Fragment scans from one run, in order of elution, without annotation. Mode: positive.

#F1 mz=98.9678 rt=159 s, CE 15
mz = np.array([74.706])
intensity = np.array([100])

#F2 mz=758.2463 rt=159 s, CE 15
mz = np.array([281.049,341.019,758.242,221.079,415.038,326.968,207.028,429.095,147.057,355.070,266.997,416.044,503.120,283.045,504.117,282.048,149.037,356.080,343.013,505.118,327.963,283.053])
intensity = np.array([100,59,56,27,25,24,22,19,18,15,15,14,14,13,13,13,11,7,7,7,7,7])

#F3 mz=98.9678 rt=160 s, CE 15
mz = np.array([58.340])
intensity = np.array([100])

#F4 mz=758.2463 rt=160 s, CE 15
mz = np.array([281.048,758.248,341.019,282.052,283.045,207.027,326.966,147.058,221.079,342.021,503.113,343.016,415.043,429.093,504.120,326.960,416.040,222.079,221.085,267.000,430.097,345.301])
intensity = np.array([100,34,30,21,19,16,16,15,15,14,13,11,11,10,10,8,8,6,6,6,5,5])

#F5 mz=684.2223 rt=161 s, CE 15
mz = np.array([341.017,429.093,221.079,266.996,684.227,355.075,207.027,431.092,281.049,147.060,343.014,342.018,73.039,356.069,430.099,268.993,268.002,400.984,208.027,355.066,401.990,326.991])
intensity = np.array([100,80,52,43,39,34,32,32,27,27,26,24,18,15,11,11,10,9,9,8,7,6])

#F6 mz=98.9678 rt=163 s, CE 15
mz = np.array([76.562])
intensity = np.array([100])

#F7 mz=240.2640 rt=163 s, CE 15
mz = np.array([240.264,214.129,172.079,166.067,101.945,183.208,83.001,160.979,184.029,127.043,159.933,197.074])
intensity = np.array([100,12,12,10,6,6,6,5,5,5,4,4])

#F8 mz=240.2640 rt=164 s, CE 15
mz = np.array([240.263,225.026,213.033,185.032,158.897,222.181,91.050,220.080])
intensity = np.array([100,27,18,14,13,9,8,7])

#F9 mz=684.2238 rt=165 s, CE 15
mz = np.array([341.017,429.090,221.080,207.026,684.223,355.068,342.024,281.048,343.021,266.996,147.058,430.095,324.983,431.094,400.990,432.096,222.082,342.013,282.047,344.017,381.468,505.841])
intensity = np.array([100,48,47,34,32,29,26,25,21,20,19,17,14,14,12,11,10,10,10,9,6,6])

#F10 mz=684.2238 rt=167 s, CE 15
mz = np.array([341.018,429.092,281.050,221.082,207.028,355.070,430.092,266.995,684.226,356.071,324.982,342.021,400.986,147.060,208.029,445.130,343.013,222.078,343.023,283.047,324.976,149.039])
intensity = np.array([100,55,30,28,28,27,21,19,17,16,16,14,13,12,11,9,7,6,5,5,5,5])

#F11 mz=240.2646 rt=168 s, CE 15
mz = np.array([240.265,215.027,135.045,227.071,184.147,202.091,213.029,83.062,224.196,227.118,159.960])
intensity = np.array([100,17,12,11,9,8,8,8,6,5,5])

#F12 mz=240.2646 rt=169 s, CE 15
mz = np.array([240.266,139.994,154.066,135.085,172.083,114.909,180.886,196.083,96.062,90.025,144.070,181.965])
intensity = np.array([100,8,7,7,7,5,5,5,4,4,3,3])

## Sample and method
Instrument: Waters SYNAPT G2-S
